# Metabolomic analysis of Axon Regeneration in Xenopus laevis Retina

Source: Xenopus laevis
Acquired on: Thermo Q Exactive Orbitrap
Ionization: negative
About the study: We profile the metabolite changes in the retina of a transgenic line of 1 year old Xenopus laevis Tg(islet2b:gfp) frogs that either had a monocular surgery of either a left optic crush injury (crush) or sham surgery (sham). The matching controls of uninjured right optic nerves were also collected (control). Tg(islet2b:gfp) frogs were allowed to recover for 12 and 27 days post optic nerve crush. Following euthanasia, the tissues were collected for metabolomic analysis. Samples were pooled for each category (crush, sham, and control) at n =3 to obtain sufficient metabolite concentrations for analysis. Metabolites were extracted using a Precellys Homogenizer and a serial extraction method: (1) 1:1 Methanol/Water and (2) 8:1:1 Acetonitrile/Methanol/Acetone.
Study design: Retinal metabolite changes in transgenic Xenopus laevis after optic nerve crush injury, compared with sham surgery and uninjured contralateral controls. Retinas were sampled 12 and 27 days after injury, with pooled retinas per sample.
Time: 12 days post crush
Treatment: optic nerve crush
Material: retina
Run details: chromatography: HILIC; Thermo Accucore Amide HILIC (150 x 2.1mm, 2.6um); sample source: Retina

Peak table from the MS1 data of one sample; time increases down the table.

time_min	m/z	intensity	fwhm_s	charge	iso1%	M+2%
0.92	194.0488	1.9e4	7	-	-	-
0.92	217.0285	1.5e4	6	-	-	-
0.92	179.8773	1.4e4	13	-	-	-
0.92	439.2467	1.2e4	17	-	-	-
0.92	221.9025	1.2e4	10	-	-	-
0.94	224.8032	4.5e5	8	-	-	-
0.94	157.8716	3.9e5	4	-	-	-
0.94	167.8359	3.5e5	4	-	-	-
0.94	297.1530	3.0e5	8	1	20	4
0.94	339.1999	3.0e5	9	-	-	-
0.94	135.9700	2.7e5	4	-	-	-
0.94	139.0010	2.5e5	4	-	-	-
0.94	209.8334	2.4e5	4	-	-	-
0.94	231.9315	2.3e5	5	-	-	-
0.94	187.0413	2.2e5	4	-	-	-
0.94	157.8703	2.2e5	4	-	-	-
0.94	222.8111	2.1e5	4	-	-	-
0.94	224.9708	1.9e5	4	1	8	12
0.94	169.8327	1.9e5	5	-	-	-
0.94	164.0040	1.8e5	4	-	-	-
0.94	241.8234	1.7e5	4	-	-	-
0.94	161.8415	1.7e5	5	-	-	-
0.94	159.8686	1.6e5	4	-	-	-
0.94	180.9724	1.5e5	4	-	-	-
0.94	82.9528	1.5e5	7	-	-	-
0.94	159.8443	1.4e5	9	-	-	-
0.94	126.9039	1.3e5	8	-	-	-
0.94	128.9586	1.2e5	4	-	-	-
0.94	231.0708	1.2e5	4	-	-	-
0.94	163.8386	1.1e5	4	-	-	-
0.94	211.0179	1.0e5	5	1	8	-
0.94	243.8205	1.0e5	4	-	-	-
0.94	206.0124	1.0e5	5	-	-	-
0.94	182.9962	1.0e5	8	-	-	-
0.94	498.2800	9.6e4	4	1	25	-
0.94	116.9274	8.9e4	5	-	-	-
0.94	176.8166	8.6e4	4	-	-	-
0.94	241.7577	8.2e4	5	-	-	-
0.94	137.0082	8.1e4	3	-	-	-
0.94	171.8313	7.9e4	5	-	-	-
0.94	158.9778	7.4e4	4	-	-	-
0.94	160.0065	7.2e4	5	-	-	-
0.94	215.0729	7.1e4	5	-	-	-
0.94	172.9907	7.1e4	5	-	-	-
0.94	171.8299	6.8e4	4	1	15	-
0.94	309.1743	6.6e4	9	1	13	-
0.94	138.0046	6.6e4	4	-	-	-
0.94	170.8701	6.5e4	4	-	-	-
0.94	243.7551	6.4e4	10	-	-	-
0.94	228.7985	6.4e4	4	-	-	-
0.94	199.7996	6.4e4	3	-	-	-
0.94	122.9746	6.2e4	5	-	-	-
0.94	190.9279	6.0e4	5	-	-	-
0.94	169.8344	5.7e4	6	-	-	-
0.94	188.9857	5.7e4	5	-	-	-
0.94	186.0450	5.6e4	4	-	-	-
0.94	289.7437	5.3e4	8	-	-	-
0.94	327.1802	5.1e4	8	1	19	-
0.94	203.8439	4.9e4	4	-	-	-
0.94	177.8441	4.9e4	4	-	-	-
0.94	172.8671	4.9e4	4	-	-	-
0.94	239.7601	4.8e4	16	-	-	-
0.94	484.2641	4.6e4	10	-	-	-
0.94	189.9310	4.5e4	5	-	-	-
0.94	216.8216	4.5e4	4	-	-	-
0.94	245.9473	4.5e4	4	-	-	-
0.94	279.1636	4.5e4	8	-	-	-
0.94	179.8791	4.4e4	4	-	-	-
0.94	179.8413	4.3e4	5	-	-	-
0.94	228.8458	4.3e4	4	-	-	-
0.94	84.9499	4.2e4	6	-	-	-
0.94	161.8490	4.2e4	5	-	-	-
0.94	299.9193	4.2e4	4	-	-	-
0.94	437.2215	4.1e4	10	-	-	-
0.94	170.8325	4.1e4	5	-	-	-
0.94	133.9907	3.9e4	4	-	-	-
0.94	168.8355	3.7e4	5	-	-	-
0.94	136.9904	3.6e4	4	-	-	-
0.94	201.0570	3.6e4	4	-	-	-
0.94	163.8461	3.5e4	4	-	-	-
0.94	110.9746	3.5e4	4	-	-	-
0.94	473.2827	3.5e4	10	-	-	-
0.94	190.0035	3.4e4	10	-	-	-
0.94	423.2330	3.3e4	15	-	-	-
0.94	327.2331	3.2e4	14	-	-	-
0.94	321.2107	3.1e4	7	-	-	-
0.94	256.0495	3.0e4	7	-	-	-
0.94	264.8300	2.9e4	3	-	-	-
0.94	94.9796	2.9e4	6	-	-	-
0.94	267.9530	2.8e4	6	-	-	-
0.94	283.1374	2.7e4	4	-	-	-
0.94	211.8305	2.7e4	4	-	-	-
0.94	181.8774	2.7e4	5	-	-	-
0.94	196.9464	2.6e4	3	-	-	-
0.94	168.9804	2.5e4	6	-	-	-
0.94	165.8357	2.5e4	4	-	-	-
0.94	190.8424	2.5e4	6	-	-	-
0.94	343.2281	2.5e4	5	-	-	-
0.94	180.8129	2.4e4	5	-	-	-
0.94	213.9634	2.4e4	5	-	-	-
0.94	249.9422	2.3e4	16	-	-	-
0.94	417.2108	2.3e4	6	-	-	-
0.94	353.2157	2.3e4	8	-	-	-
0.94	148.9516	2.3e4	14	-	-	-
0.94	264.0085	2.3e4	10	-	-	-
0.94	294.1828	2.1e4	10	-	-	-
0.94	79.9557	2.1e4	4	-	-	-
0.94	137.9857	2.1e4	7	-	-	-
0.94	126.9212	2.0e4	7	-	-	-
0.94	152.9246	1.9e4	7	-	-	-
0.94	124.9233	1.9e4	7	-	-	-
0.94	373.2385	1.8e4	8	-	-	-
0.94	245.7523	1.8e4	14	-	-	-
0.94	367.2313	1.7e4	9	-	-	-
0.94	182.8099	1.7e4	6	-	-	-
0.94	260.0988	1.6e4	13	-	-	-
0.94	270.7511	1.6e4	7	-	-	-
0.94	153.8677	1.6e4	7	-	-	-
0.94	359.2231	1.6e4	5	-	-	-
0.94	183.0109	1.6e4	3	-	-	-
0.94	162.9020	1.6e4	12	-	-	-
0.94	80.9155	1.6e4	9	-	-	-
0.94	419.1803	1.5e4	8	-	-	-
0.94	214.0764	1.5e4	14	-	-	-
0.94	293.0869	1.5e4	8	-	-	-
0.94	81.9769	1.4e4	15	-	-	-
0.94	300.0005	1.4e4	7	-	-	-
0.94	381.2318	1.4e4	5	-	-	-
0.94	397.2266	1.3e4	13	-	-	-
0.94	444.0872	1.3e4	6	-	-	-
0.95	316.9480	4.1e4	15	-	-	-
1.01	156.9955	1.4e5	5	-	-	-
1.01	128.9585	8.0e4	4	-	-	-
1.01	316.7391	5.4e4	7	-	-	-
1.01	287.7466	5.2e4	8	-	-	-
1.01	231.0707	4.4e4	5	-	-	-
1.01	244.0283	2.7e4	5	-	-	-
1.01	318.7372	2.7e4	4	-	-	-
1.01	291.7408	2.4e4	4	-	-	-
1.01	334.0879	2.3e4	5	-	-	-
1.01	327.1911	2.3e4	12	-	-	-
1.01	789.4554	1.5e4	7	-	-	-
1.01	323.1687	1.5e4	17	-	-	-
1.02	158.8458	2.1e5	5	-	-	-
1.02	226.8012	1.9e5	15	-	-	-
1.02	222.8110	1.6e5	4	-	-	-
1.02	183.8476	1.4e5	4	-	-	-
1.02	247.8097	1.2e5	14	-	-	-
1.02	180.8755	1.1e5	5	-	-	-
1.02	185.8447	7.8e4	5	-	-	-
1.02	249.8079	4.5e4	5	-	-	-
1.02	488.0747	4.0e4	4	-	-	-
1.02	230.8428	2.4e4	5	-	-	-
1.02	492.0688	1.3e4	9	-	-	-
1.02	416.0748	1.3e4	12	-	-	-
1.04	180.8777	4.4e5	8	-	-	-
1.04	128.8769	3.0e4	5	-	-	-
1.04	215.8680	1.9e4	17	-	-	-
1.06	180.8988	7.8e4	4	-	-	-
1.06	186.0012	4.3e4	4	-	-	-
1.08	146.9074	4.8e4	8	-	-	-
1.08	125.8991	3.0e4	8	-	-	-
1.08	165.9021	2.6e4	12	-	-	-
1.08	148.9055	2.3e4	7	-	-	-
1.08	125.8980	1.9e4	8	-	-	-
1.08	267.8132	1.6e4	8	-	-	-
1.08	269.8114	1.6e4	7	-	-	-
1.08	158.8746	1.2e4	6	-	-	-
1.09	159.8685	3.5e5	12	-	-	-
1.09	244.8067	1.2e5	7	-	-	-
1.09	246.8049	1.1e5	7	-	-	-
1.09	126.8799	9.7e4	10	-	-	-
1.09	146.9377	8.8e4	5	-	-	-
1.09	123.9009	7.7e4	9	-	-	-
1.09	174.8641	5.4e4	9	-	-	-
1.09	257.7679	4.7e4	7	-	-	-
1.09	136.9088	3.9e4	8	-	-	-
1.09	326.8300	3.5e4	7	-	-	-
1.09	121.9119	2.8e4	13	-	-	-
1.09	132.8639	2.8e4	3	-	-	-
1.09	307.9606	2.4e4	12	-	-	-
1.09	325.8331	2.1e4	7	-	-	-
1.09	278.7770	2.0e4	7	-	-	-
1.09	141.8671	1.8e4	8	-	-	-
1.09	161.8643	1.6e4	13	-	-	-
1.09	201.8211	1.2e4	7	-	-	-
1.11	223.7981	4.3e5	7	-	-	-
1.11	253.7726	7.9e4	8	-	-	-
1.11	228.7984	7.0e4	12	-	-	-
1.11	227.7934	5.2e4	7	-	-	-
1.11	308.7696	1.3e4	7	-	-	-
1.13	224.8031	4.3e5	12	-	-	-
1.13	190.9278	4.1e5	8	1	2	5
1.13	136.8609	3.2e5	13	-	-	-
1.13	172.8671	3.2e5	12	-	-	-
1.13	225.7954	2.7e5	7	-	-	-
1.13	158.8458	2.7e5	5	-	-	-
1.13	138.8591	2.1e5	10	-	-	-
1.13	137.0081	1.9e5	4	-	-	-
1.13	180.9724	1.3e5	5	-	-	-
